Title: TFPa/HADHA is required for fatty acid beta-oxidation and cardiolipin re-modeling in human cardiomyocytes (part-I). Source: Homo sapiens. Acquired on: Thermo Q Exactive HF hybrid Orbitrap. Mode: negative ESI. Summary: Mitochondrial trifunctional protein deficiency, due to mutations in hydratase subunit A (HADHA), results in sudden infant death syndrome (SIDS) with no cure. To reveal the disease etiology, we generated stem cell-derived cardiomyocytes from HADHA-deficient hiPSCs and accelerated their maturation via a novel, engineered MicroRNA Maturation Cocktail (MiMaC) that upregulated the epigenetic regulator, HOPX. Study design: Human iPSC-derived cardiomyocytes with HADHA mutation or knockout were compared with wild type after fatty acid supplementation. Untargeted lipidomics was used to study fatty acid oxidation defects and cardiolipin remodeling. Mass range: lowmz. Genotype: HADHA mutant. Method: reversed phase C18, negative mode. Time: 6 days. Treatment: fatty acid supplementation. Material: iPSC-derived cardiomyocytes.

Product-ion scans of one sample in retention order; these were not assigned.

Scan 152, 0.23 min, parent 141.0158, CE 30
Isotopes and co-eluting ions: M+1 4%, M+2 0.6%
m/z        intensità
---------------------
86.5538    477
114.0085   463
141.0195   999

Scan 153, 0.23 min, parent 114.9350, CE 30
m/z        intensità
---------------------
114.9350   999
115.0292   84

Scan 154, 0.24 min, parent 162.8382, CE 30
m/z        intensità
---------------------
116.9192   9
125.8988   19
162.8382   999

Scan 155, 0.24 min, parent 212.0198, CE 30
m/z        intensità
---------------------
92.0493    317
136.0426   225
141.0005   316
146.0965   460
148.1122   999
156.0115   200

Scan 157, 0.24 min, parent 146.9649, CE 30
m/z        intensità
---------------------
71.6038    999
95.5861    965
109.1264   942

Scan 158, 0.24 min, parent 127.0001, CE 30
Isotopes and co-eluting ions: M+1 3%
m/z        intensità
---------------------
72.7195    960
75.3785    897
76.7690    948
76.9153    999
115.2876   924

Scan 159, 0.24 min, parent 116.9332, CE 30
m/z        intensità
---------------------
89.9984    22
90.0081    112
99.9245    999

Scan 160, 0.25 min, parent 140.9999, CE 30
m/z        intensità
---------------------
76.0031    999

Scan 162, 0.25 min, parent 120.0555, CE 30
m/z        intensità
---------------------
75.7229    50
80.0422    48
116.5306   51
120.0553   999

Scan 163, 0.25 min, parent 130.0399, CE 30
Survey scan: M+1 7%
m/z        intensità
---------------------
74.8710    80
78.9715    98
89.0131    151
130.0400   999

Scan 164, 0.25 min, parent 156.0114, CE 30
m/z        intensità
---------------------
79.9799    14
92.0492    358
99.8862    12
101.0132   11
129.0444   46
156.0115   999

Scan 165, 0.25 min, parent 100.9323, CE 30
m/z        intensità
---------------------
99.9246    666
100.9246   539
100.9323   999
100.9665   74

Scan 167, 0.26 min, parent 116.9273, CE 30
m/z        intensità
---------------------
90.0081    12
99.9245    245
116.9267   999

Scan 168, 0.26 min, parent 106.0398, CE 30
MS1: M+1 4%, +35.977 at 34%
m/z        intensità
---------------------
80.5419    28
84.3518    22
96.4179    23
106.0398   999

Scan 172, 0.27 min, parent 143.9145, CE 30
m/z        intensità
---------------------
99.9246    999
143.9144   119

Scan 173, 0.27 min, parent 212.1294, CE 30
m/z        intensità
---------------------
92.0494    271
136.0427   186
141.0005   278
146.0966   424
148.1122   999
156.0117   172

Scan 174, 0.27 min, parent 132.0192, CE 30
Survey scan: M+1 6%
m/z        intensità
---------------------
77.0130    999
83.8680    218
91.0288    410

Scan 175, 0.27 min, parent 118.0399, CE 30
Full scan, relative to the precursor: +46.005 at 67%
m/z        intensità
---------------------
91.0289    456
100.9246   411
101.9542   71
118.0398   999

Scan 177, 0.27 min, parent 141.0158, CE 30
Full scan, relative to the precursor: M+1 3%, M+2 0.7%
m/z        intensità
---------------------
72.9866    233
113.6650   234
132.6150   319
141.0190   999

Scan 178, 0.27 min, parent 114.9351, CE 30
m/z        intensità
---------------------
97.9303    15
114.9350   999

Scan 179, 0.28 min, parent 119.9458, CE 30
m/z        intensità
---------------------
79.0285    999

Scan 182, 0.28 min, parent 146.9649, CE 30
m/z        intensità
---------------------
135.0997   999

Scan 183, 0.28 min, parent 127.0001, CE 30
m/z        intensità
---------------------
70.9187    999
79.2121    939
120.2712   906

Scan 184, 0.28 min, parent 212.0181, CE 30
m/z        intensità
---------------------
92.0493    272
134.0272   54
136.0428   201
141.0004   289
146.0965   431
148.1121   999
156.0116   186

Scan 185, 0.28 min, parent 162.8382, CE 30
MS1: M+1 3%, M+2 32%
m/z        intensità
---------------------
162.8382   999
162.8925   87
163.1120   547

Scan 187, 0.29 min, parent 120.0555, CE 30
m/z        intensità
---------------------
118.0405   44
120.0556   999

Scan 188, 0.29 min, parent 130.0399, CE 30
m/z        intensità
---------------------
89.0133    218
93.9564    101
118.0143   106
130.0399   999

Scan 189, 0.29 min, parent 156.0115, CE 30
m/z        intensità
---------------------
78.9720    19
79.9800    12
92.0493    414
103.0944   10
129.0444   22
156.0115   999

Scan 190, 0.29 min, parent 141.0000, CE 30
m/z        intensità
---------------------
123.9239   999

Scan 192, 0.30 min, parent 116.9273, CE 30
m/z        intensità
---------------------
90.0084    22
99.9245    236
116.9269   999
